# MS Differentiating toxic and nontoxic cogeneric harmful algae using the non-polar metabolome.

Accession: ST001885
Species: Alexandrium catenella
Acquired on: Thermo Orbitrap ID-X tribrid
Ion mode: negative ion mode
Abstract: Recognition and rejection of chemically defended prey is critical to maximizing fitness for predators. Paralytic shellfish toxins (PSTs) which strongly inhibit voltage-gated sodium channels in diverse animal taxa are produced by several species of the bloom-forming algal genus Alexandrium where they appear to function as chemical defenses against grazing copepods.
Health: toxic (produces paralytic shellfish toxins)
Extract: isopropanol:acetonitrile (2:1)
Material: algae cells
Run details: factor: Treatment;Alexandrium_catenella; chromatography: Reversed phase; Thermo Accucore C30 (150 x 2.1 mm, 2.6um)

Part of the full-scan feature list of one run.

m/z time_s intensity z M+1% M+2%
259.002 302 1.5e5 - - -
1091.707 302 1.0e5 - - -
988.710 302 1.0e5 1 65 -
695.521 303 2.3e5 1 46 -
775.550 303 2.2e5 1 45 -
763.509 303 1.2e5 1 65 -
299.099 303 4.3e5 - - -
851.550 303 2.9e5 1 56 15
809.499 303 1.6e5 1 50 -
650.536 303 1.1e5 - - -
537.018 303 9.7e4 - - -
226.995 304 1.2e5 - - -
919.538 304 1.0e5 1 56 -
771.484 305 1.9e5 1 49 -
1013.550 305 1.8e5 1 98 -
999.534 305 1.7e5 1 79 -
1069.663 305 9.3e4 1 52 -
617.482 305 8.8e4 - - -
703.496 305 4.0e5 1 38 10
867.545 305 1.5e5 1 40 -
971.665 305 1.3e5 - - -
716.524 305 1.3e5 1 48 43
765.531 305 1.3e5 1 62 -
180.989 305 9.5e4 - - -
1005.683 306 2.5e5 1 71 27
797.615 306 1.5e5 1 47 -
323.013 306 1.5e5 - - -
702.500 306 1.1e5 - - -
579.027 306 1.0e5 - - -
877.566 306 2.1e5 1 51 -
345.104 306 1.9e5 - - -
972.715 306 1.3e5 1 63 -
433.012 306 1.1e5 - - -
1046.685 306 1.1e5 - - -
580.494 307 2.1e5 1 37 -
662.536 307 1.4e5 1 54 -
730.524 307 1.1e5 - - -
1173.291 307 3.7e5 1 106 82
353.004 307 9.4e4 - - -
639.484 308 4.4e5 1 48 -
1045.681 308 1.2e5 - - -
952.595 308 2.4e5 - - -
729.512 308 1.8e5 1 55 22
797.500 309 1.1e5 - - -
451.002 310 9.3e4 - - -
640.552 310 9.8e4 1 51 -
951.591 311 4.0e5 - - -
708.540 311 1.7e5 - - -
1080.698 311 1.1e5 1 62 -
953.598 311 1.0e5 - - -
305.023 311 1.0e5 - - -
993.647 311 9.8e4 1 68 -
411.384 311 1.8e5 - - -
241.011 311 1.3e5 - - -
795.563 312 2.4e5 1 50 -
695.503 312 2.4e5 1 49 -
1227.670 312 9.2e4 1 87 -
1163.708 313 1.2e5 - - -
351.008 313 9.5e4 - - -
749.534 313 3.6e5 1 44 14
1086.648 313 1.6e5 1 87 -
571.497 314 1.7e5 1 45 -
638.536 314 1.2e5 - - -
368.999 314 9.1e4 - - -
940.645 315 2.3e5 1 75 31
511.485 315 1.7e5 1 31 -
620.526 315 9.3e4 - - -
635.489 315 4.6e5 1 41 10
1856.349 315 3.0e5 1 119 86
1066.655 315 2.6e5 1 81 33
828.583 315 2.4e5 - - -
1161.820 315 1.1e5 1 88 -
667.515 315 1.0e5 1 40 -
961.641 315 9.3e4 - - -
1541.166 316 1.4e5 1 71 -
891.600 316 1.3e5 1 62 -
653.500 316 1.1e5 - - -
650.536 316 9.2e4 - - -
1490.058 316 2.7e5 1 115 82
1279.974 316 9.5e4 1 83 -
1253.974 317 2.4e5 1 84 36
967.544 317 1.9e5 1 64 -
983.540 317 1.5e5 1 72 -
829.588 317 1.3e5 1 34 -
764.581 317 5.1e5 1 42 13
1177.724 317 3.5e5 1 85 32
969.556 317 2.6e5 1 60 37
1859.205 318 3.0e5 1 134 98
1023.520 318 2.0e5 - - -
1543.027 318 9.9e4 - - -
1684.082 318 2.1e5 1 118 87
1090.507 318 1.1e5 - - -
747.484 319 5.3e5 1 46 -
943.501 319 3.9e5 1 63 36
1132.826 319 1.9e5 1 85 39
173.435 319 1.6e5 - - -
746.487 319 1.3e5 - - -
1836.062 319 9.4e4 1 177 -
705.512 320 2.1e5 1 43 -
1466.973 320 8.8e4 - - -
